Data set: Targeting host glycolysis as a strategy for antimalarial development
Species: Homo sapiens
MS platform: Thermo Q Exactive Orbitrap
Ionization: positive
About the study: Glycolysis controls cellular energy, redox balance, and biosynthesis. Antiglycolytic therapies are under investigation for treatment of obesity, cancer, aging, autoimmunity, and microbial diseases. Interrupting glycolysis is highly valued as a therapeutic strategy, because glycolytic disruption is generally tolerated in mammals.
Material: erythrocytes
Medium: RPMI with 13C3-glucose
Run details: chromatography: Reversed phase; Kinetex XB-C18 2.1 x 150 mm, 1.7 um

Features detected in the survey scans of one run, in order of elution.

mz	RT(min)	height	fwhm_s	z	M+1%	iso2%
275.952	1.41	1.9e5	9	-	-	-
168.485	1.41	1.7e5	5	-	-	-
152.947	1.41	1.7e5	13	-	-	-
390.064	1.41	1.6e5	4	-	-	-
189.052	1.41	1.3e5	3	-	-	-
146.490	1.42	2.5e5	6	-	-	-
153.010	1.42	1.7e5	6	-	-	-
176.970	1.42	1.4e5	3	-	-	-
257.978	1.45	2.0e5	11	-	-	-
280.162	1.45	1.8e5	4	-	-	-
154.487	1.45	1.6e5	7	-	-	-
205.086	1.45	1.5e5	4	-	-	-
262.952	1.45	1.5e5	6	-	-	-
180.942	1.46	2.4e5	6	-	-	-
129.490	1.46	1.5e5	13	-	-	-
215.125	1.46	1.2e5	6	-	-	-
261.936	1.47	2.8e5	3	-	-	-
402.890	1.47	2.3e5	8	-	-	-
158.041	1.48	1.9e5	6	-	-	-
212.934	1.48	1.2e5	4	-	-	-
193.953	1.50	7.9e4	13	-	-	-
191.048	1.51	2.4e5	3	-	-	-
340.871	1.51	1.1e5	8	-	-	-
238.092	1.51	1.1e5	3	-	-	-
290.947	1.51	9.7e4	4	-	-	-
271.967	1.52	1.0e5	4	-	-	-
224.128	1.53	2.2e5	3	-	-	-
230.917	1.53	1.1e5	8	-	-	-
194.961	1.53	8.6e4	9	-	-	-
79.502	1.54	2.7e5	20	-	-	-
198.957	1.54	2.3e5	4	-	-	-
162.058	1.54	7.2e4	6	-	-	-
262.128	1.55	8.2e4	3	-	-	-
419.315	1.55	6.3e4	5	-	-	-
107.999	1.57	1.8e5	4	-	-	-
127.494	1.57	1.5e5	4	-	-	-
240.918	1.57	1.4e5	3	-	-	-
180.942	1.58	2.1e5	5	-	-	-
193.930	1.58	1.8e5	7	-	-	-
177.949	1.58	1.8e5	7	-	-	-
340.045	1.58	1.7e5	6	-	-	-
301.141	1.58	7.8e4	6	-	-	-
182.942	1.58	7.4e4	9	-	-	-
278.080	1.59	2.5e5	6	-	-	-
237.959	1.59	2.2e5	5	-	-	-
105.498	1.59	2.1e5	4	-	-	-
211.940	1.59	1.6e5	3	-	-	-
171.149	1.59	7.9e4	11	-	-	-
140.996	1.59	7.2e4	4	-	-	-
217.977	1.59	6.6e4	6	-	-	-
175.983	1.60	1.1e5	11	-	-	-
217.957	1.60	1.0e5	6	-	-	-
179.950	1.60	9.0e4	10	-	-	-
147.008	1.60	8.4e4	3	-	-	-
209.153	1.60	7.2e4	7	-	-	-
221.948	1.60	6.9e4	4	-	-	-
144.938	1.61	2.0e5	4	-	-	-
350.101	1.61	2.0e5	10	-	-	-
223.968	1.61	1.6e5	8	-	-	-
203.931	1.61	7.9e4	5	-	-	-
147.081	1.61	6.6e4	6	-	-	-
135.945	1.62	2.8e5	5	-	-	-
303.058	1.62	1.4e5	6	-	-	-
152.947	1.62	7.4e4	4	-	-	-
118.006	1.63	2.9e5	6	-	-	-
141.983	1.63	2.6e5	6	-	-	-
199.988	1.63	1.4e5	6	-	-	-
149.117	1.63	8.0e4	8	-	-	-
165.983	1.63	7.6e4	4	-	-	-
176.972	1.64	1.8e5	5	-	-	-
125.060	1.65	1.4e5	6	-	-	-
459.987	1.65	5.2e4	4	-	-	-
653.122	1.67	2.0e5	4	-	-	-
207.000	1.67	7.1e4	4	-	-	-
119.050	1.67	6.3e4	4	-	-	-
120.528	1.68	2.8e5	9	-	-	-
440.024	1.68	2.6e5	5	-	-	-
324.402	1.68	2.5e5	6	-	-	-
210.116	1.68	2.2e5	14	-	-	-
77.022	1.68	2.2e5	5	-	-	-
424.052	1.68	1.8e5	8	-	-	-
139.021	1.68	1.6e5	9	-	-	-
109.001	1.68	1.5e5	6	-	-	-
637.156	1.68	8.3e4	4	-	-	-
262.128	1.68	7.3e4	4	-	-	-
148.097	1.68	7.3e4	5	-	-	-
155.143	1.68	6.3e4	4	-	-	-
267.970	1.69	2.3e5	6	-	-	-
147.044	1.69	1.9e5	9	-	-	-
354.024	1.69	1.8e5	4	-	-	-
229.012	1.69	1.4e5	5	-	-	-
452.041	1.69	1.4e5	3	-	-	-
133.101	1.69	1.3e5	11	-	-	-
142.032	1.69	1.3e5	4	-	-	-
139.087	1.69	1.2e5	6	-	-	-
324.412	1.69	1.0e5	8	-	-	-
183.989	1.69	6.6e4	7	-	-	-
168.077	1.69	5.8e4	4	-	-	-
189.066	1.69	5.7e4	5	-	-	-
245.059	1.70	2.2e5	4	-	-	-
668.085	1.70	1.9e5	4	-	-	-
451.034	1.70	1.6e5	5	-	-	-
671.093	1.70	7.6e4	4	-	-	-
291.065	1.71	2.6e5	6	-	-	-
79.041	1.71	2.6e5	4	-	-	-
331.077	1.71	1.3e5	4	-	-	-
119.018	1.71	7.3e4	4	-	-	-
546.190	1.71	7.0e4	4	-	-	-
190.964	1.72	2.4e5	6	-	-	-
230.983	1.72	1.5e5	7	-	-	-
187.985	1.72	1.4e5	6	-	-	-
248.147	1.72	1.4e5	25	-	-	-
277.062	1.72	1.4e5	4	-	-	-
242.158	1.72	1.3e5	8	-	-	-
311.996	1.72	1.3e5	4	-	-	-
222.972	1.72	1.2e5	9	-	-	-
347.051	1.72	1.2e5	6	-	-	-
227.011	1.72	1.1e5	7	-	-	-
307.083	1.72	1.1e5	6	-	-	-
188.023	1.72	1.1e5	7	-	-	-
126.956	1.72	5.7e4	9	-	-	-
358.046	1.73	1.3e5	3	-	-	-
104.108	1.73	1.3e5	11	-	-	-
119.082	1.73	1.1e5	6	-	-	-
211.170	1.73	1.0e5	5	-	-	-
171.102	1.73	9.9e4	8	-	-	-
266.233	1.73	9.7e4	9	-	-	-
167.082	1.73	9.2e4	4	-	-	-
170.012	1.73	9.1e4	4	-	-	-
72.938	1.74	1.6e5	7	-	-	-
99.092	1.74	1.2e5	8	-	-	-
273.963	1.75	2.5e5	4	-	-	-
90.508	1.75	2.3e5	24	-	-	-
122.060	1.75	2.2e5	6	-	-	-
146.081	1.75	1.9e5	6	-	-	-
175.983	1.75	1.4e5	3	-	-	-
133.101	1.75	1.1e5	5	-	-	-
129.514	1.75	7.7e4	8	-	-	-
148.956	1.75	6.2e4	3	-	-	-
222.112	1.76	1.4e5	11	-	-	-
143.070	1.76	5.5e4	8	-	-	-
470.144	1.77	1.6e5	7	-	-	-
78.014	1.77	1.5e5	11	-	-	-
175.108	1.77	1.0e5	16	-	-	-
153.066	1.78	1.3e5	16	-	-	-
140.071	1.78	1.2e5	16	-	-	-
193.144	1.78	5.0e4	5	-	-	-
72.938	1.79	1.4e5	4	-	-	-
213.185	1.79	1.0e5	7	-	-	-
169.087	1.79	5.5e4	5	-	-	-
179.950	1.79	5.2e4	4	-	-	-
191.164	1.79	4.3e4	3	-	-	-
98.014	1.80	1.4e5	42	-	-	-
134.106	1.80	1.4e5	6	-	-	-
232.027	1.80	1.0e5	4	-	-	-
143.118	1.80	5.7e4	6	-	-	-
140.071	1.81	1.1e5	4	-	-	-
195.102	1.81	9.9e4	13	-	-	-
158.118	1.81	4.8e4	4	-	-	-
213.959	1.83	1.3e5	7	-	-	-
292.102	1.83	1.0e5	4	-	-	-
185.117	1.83	9.2e4	6	-	-	-
145.069	1.83	8.2e4	11	-	-	-
163.060	1.84	1.2e5	4	-	-	-
73.029	1.84	1.0e5	6	-	-	-
445.120	1.84	8.7e4	11	-	-	-
144.081	1.84	8.3e4	6	-	-	-
181.086	1.84	4.4e4	6	-	-	-
165.983	1.85	1.3e5	48	-	-	-
183.085	1.85	1.0e5	4	-	-	-
173.985	1.85	9.6e4	11	-	-	-
149.117	1.85	9.6e4	4	-	-	-
203.931	1.85	8.9e4	11	-	-	-
375.224	1.85	8.9e4	11	-	-	-
166.070	1.85	8.0e4	7	-	-	-
137.071	1.87	7.4e4	8	-	-	-
75.058	1.87	7.1e4	8	-	-	-
122.060	1.88	2.2e5	6	-	-	-
107.050	1.88	1.4e5	6	-	-	-
97.970	1.88	9.1e4	8	-	-	-
128.082	1.88	5.2e4	6	-	-	-
144.982	1.89	1.6e5	57	-	-	-
144.938	1.90	2.1e5	27	-	-	-
142.967	1.90	1.9e5	6	-	-	-
162.949	1.90	1.1e5	20	-	-	-
191.164	1.90	7.7e4	6	-	-	-
81.015	1.91	2.8e5	22	-	-	-
217.957	1.91	2.1e5	41	-	-	-
99.014	1.91	1.2e5	11	-	-	-
99.532	1.92	1.9e5	10	-	-	-
91.028	1.92	1.5e5	38	-	-	-
140.071	1.92	1.3e5	15	-	-	-
164.071	1.92	1.1e5	19	-	-	-
78.981	1.92	9.3e4	6	-	-	-
340.045	1.93	7.9e4	6	-	-	-
156.042	1.93	6.1e4	3	-	-	-
122.060	1.94	2.4e5	6	-	-	-
314.084	1.94	1.3e5	17	-	-	-
201.123	1.94	7.5e4	22	-	-	-
129.979	1.96	1.0e5	15	-	-	-
